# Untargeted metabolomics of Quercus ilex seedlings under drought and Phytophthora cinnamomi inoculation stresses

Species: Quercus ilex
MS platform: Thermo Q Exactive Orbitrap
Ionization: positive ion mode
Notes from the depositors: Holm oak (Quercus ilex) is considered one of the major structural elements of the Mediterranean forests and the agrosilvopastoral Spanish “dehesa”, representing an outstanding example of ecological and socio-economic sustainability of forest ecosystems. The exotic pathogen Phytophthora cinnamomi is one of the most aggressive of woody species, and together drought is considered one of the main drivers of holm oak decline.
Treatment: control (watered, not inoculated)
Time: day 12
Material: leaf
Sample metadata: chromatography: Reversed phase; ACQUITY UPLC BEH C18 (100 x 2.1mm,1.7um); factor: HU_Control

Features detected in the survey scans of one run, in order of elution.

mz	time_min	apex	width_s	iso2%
347.148	5.71	6.8e6	4	-
345.133	5.71	6.5e6	4	-
375.143	5.71	5.5e6	4	-
211.096	5.71	4.6e6	7	-
350.217	5.71	4.3e6	3	-
569.279	5.71	2.7e6	4	-
535.214	5.71	1.8e6	3	30
371.167	5.72	6.8e6	3	-
169.122	5.72	6.7e6	4	-
595.214	5.72	6.7e6	4	8
461.177	5.72	6.5e6	2	-
477.193	5.72	3.4e6	3	-
366.212	5.72	3.3e6	3	-
378.248	5.72	2.2e6	3	-
127.111	5.72	1.8e6	3	-
485.198	5.72	1.7e6	3	-
227.164	5.72	6.7e6	3	-
411.198	5.72	4.9e6	4	-
451.157	5.72	1.5e6	4	-
631.128	5.72	1.5e6	3	-
591.261	5.73	7.8e6	4	7
353.157	5.74	4.1e6	4	-
303.049	5.74	1.7e6	3	-
289.164	5.74	1.5e6	4	-
253.143	5.74	1.4e6	4	-
435.091	5.75	6.1e6	3	5
457.073	5.75	1.4e6	3	-
468.243	5.75	9.3e6	3	4
433.206	5.75	6.7e6	5	-
697.521	5.75	6.0e6	3	9
415.195	5.75	5.8e6	3	-
623.100	5.75	3.4e6	3	7
397.185	5.75	3.0e6	4	-
245.085	5.75	2.4e6	3	-
373.317	5.75	1.3e6	3	-
360.255	5.76	7.2e6	3	-
571.199	5.76	6.4e6	3	5
191.104	5.76	2.0e6	4	-
225.148	5.77	6.1e6	3	-
427.193	5.77	3.5e6	3	-
431.188	5.77	5.5e6	3	-
577.224	5.77	3.2e6	3	-
426.232	5.77	3.1e6	3	-
391.174	5.77	2.4e6	3	-
423.200	5.77	2.0e6	3	-
361.164	5.77	1.5e6	4	-
572.269	5.77	1.4e6	3	-
405.190	5.77	1.4e6	3	-
431.167	5.78	2.2e6	3	-
207.101	5.78	1.6e6	4	-
407.169	5.78	1.4e6	4	-
137.059	5.79	2.5e6	3	-
477.193	5.79	2.2e6	4	-
621.272	5.79	2.0e6	3	-
131.049	5.79	1.9e6	6	-
389.159	5.79	1.4e6	4	-
249.146	5.79	4.7e6	3	-
503.209	5.79	2.3e6	7	-
209.114	5.79	2.1e6	3	-
429.172	5.80	5.9e6	3	-
389.180	5.80	1.4e6	4	-
424.217	5.80	1.5e6	3	-
561.157	5.80	1.3e6	3	-
137.132	5.82	2.9e6	3	-
489.231	5.82	2.4e6	4	-
401.287	5.83	5.0e6	3	-
155.143	5.83	1.3e6	3	-
449.177	5.83	9.1e6	3	4
444.222	5.83	1.4e6	3	-
433.206	5.84	5.7e6	4	3
547.235	5.84	5.1e6	3	-
468.243	5.84	6.0e6	3	-
415.195	5.84	5.5e6	4	-
437.122	5.84	3.8e6	3	-
579.219	5.84	3.6e6	3	-
245.085	5.84	2.9e6	3	-
397.185	5.84	2.8e6	4	-
593.164	5.84	2.3e6	3	-
369.151	5.84	2.1e6	3	-
321.130	5.84	2.0e6	3	-
409.183	5.85	7.0e6	3	-
249.112	5.85	4.0e6	3	-
227.164	5.86	1.1e7	3	-
191.143	5.86	8.8e6	3	-
163.133	5.86	5.8e6	3	-
133.101	5.86	4.8e6	3	-
406.243	5.86	3.9e6	3	-
173.132	5.86	2.5e6	3	-
238.141	5.86	2.2e6	2	-
481.167	5.86	1.9e6	2	-
471.183	5.86	1.9e6	4	-
147.117	5.86	1.6e6	3	-
432.164	5.86	1.5e6	3	-
492.207	5.86	1.4e6	3	-
216.159	5.87	5.7e6	3	-
114.091	5.87	2.5e6	3	-
449.107	5.87	1.7e6	3	-
569.279	5.88	6.8e6	3	7
302.690	5.88	7.0e6	3	-
611.484	5.88	4.8e6	3	8
586.306	5.88	2.9e6	3	-
294.708	5.88	2.1e6	3	-
153.127	5.89	4.3e6	8	-
653.110	5.89	4.2e6	3	8
583.453	5.89	4.1e6	3	-
304.117	5.89	2.2e6	3	-
209.114	5.89	1.3e6	4	-
196.003	5.90	5.2e6	64	-
211.096	5.90	1.9e6	4	-
396.309	5.90	1.4e6	3	-
167.022	5.90	1.3e6	33	-
435.222	5.90	2.9e6	3	-
461.856	5.90	2.2e6	3	-
219.101	5.91	3.9e6	3	-
539.269	5.91	1.5e6	3	-
233.117	5.91	1.5e6	3	-
369.190	5.91	1.4e6	3	-
561.251	5.91	4.2e6	3	-
163.111	5.91	1.3e6	4	-
193.158	5.92	3.0e6	6	-
523.216	5.92	2.1e6	3	-
391.173	5.92	1.6e6	4	-
472.847	5.92	1.4e6	3	-
459.125	5.93	3.1e6	3	-
129.054	5.93	2.8e6	18	-
489.230	5.93	2.2e6	4	-
417.142	5.93	1.8e6	3	-
627.240	5.93	7.4e6	2	8
299.148	5.93	5.3e6	3	-
207.101	5.93	3.0e6	3	-
378.248	5.93	2.6e6	2	-
485.198	5.93	2.1e6	3	-
379.305	5.93	1.5e6	3	-
165.075	5.94	2.8e6	4	-
344.206	5.94	1.3e6	2	-
229.086	5.94	9.4e6	3	-
451.157	5.94	6.6e6	3	-
149.096	5.94	4.9e6	4	-
401.287	5.94	4.6e6	3	-
413.120	5.94	3.1e6	3	-
413.177	5.94	2.8e6	3	18
531.240	5.94	2.2e6	3	-
391.138	5.94	2.2e6	3	-
131.049	5.94	1.7e6	5	-
408.164	5.95	1.6e6	3	-
293.101	5.95	1.2e6	3	-
725.371	5.95	1.6e6	2	-
503.209	5.95	1.5e6	5	-
95.085	5.95	1.4e6	3	-
447.183	5.96	1.0e7	3	-
595.214	5.96	5.2e6	3	6
427.157	5.96	2.3e6	3	-
177.163	5.96	2.3e6	3	-
397.219	5.96	2.0e6	3	-
691.329	5.96	1.6e6	2	-
347.148	5.96	5.1e6	3	-
345.133	5.96	4.5e6	3	-
375.143	5.96	4.0e6	3	-
399.271	5.96	3.9e6	3	-
965.412	5.96	1.6e6	2	-
107.085	5.97	6.4e6	4	-
390.179	5.97	4.3e6	2	-
455.158	5.97	3.8e6	3	-
205.080	5.97	3.7e6	3	-
214.085	5.97	2.5e6	3	-
741.404	5.97	2.4e6	2	-
377.159	5.97	1.6e6	4	-
501.230	5.97	1.3e6	3	-
135.080	5.97	9.7e6	3	-
121.101	5.97	7.7e6	3	-
173.132	5.97	5.0e6	3	-
163.148	5.97	4.4e6	3	-
409.161	5.97	3.3e6	3	-
353.195	5.97	3.1e6	3	-
424.117	5.97	2.8e6	3	-
507.112	5.97	2.5e6	3	-
221.093	5.97	2.3e6	3	-
105.070	5.97	2.2e6	3	-
122.072	5.97	1.8e6	3	-
195.174	5.97	1.7e6	3	-
315.227	5.97	1.4e6	3	-
117.070	5.97	1.3e6	3	-
575.279	5.97	1.3e6	2	-
561.193	5.97	1.3e6	3	-
337.209	5.98	2.2e6	3	-
899.402	5.99	2.6e6	2	-
517.263	5.99	2.1e6	2	-
403.157	5.99	2.1e6	3	-
147.117	5.99	2.1e6	3	-
452.248	5.99	1.5e6	4	-
529.203	5.99	1.2e7	3	47
477.211	5.99	8.5e6	2	6
227.127	5.99	5.6e6	3	-
481.167	5.99	5.1e6	3	-
227.164	5.99	4.6e6	3	-
249.146	5.99	2.7e6	3	-
181.086	5.99	2.3e6	3	-
221.117	5.99	2.2e6	3	-
343.153	5.99	2.1e6	3	-
415.195	5.99	1.6e6	7	-
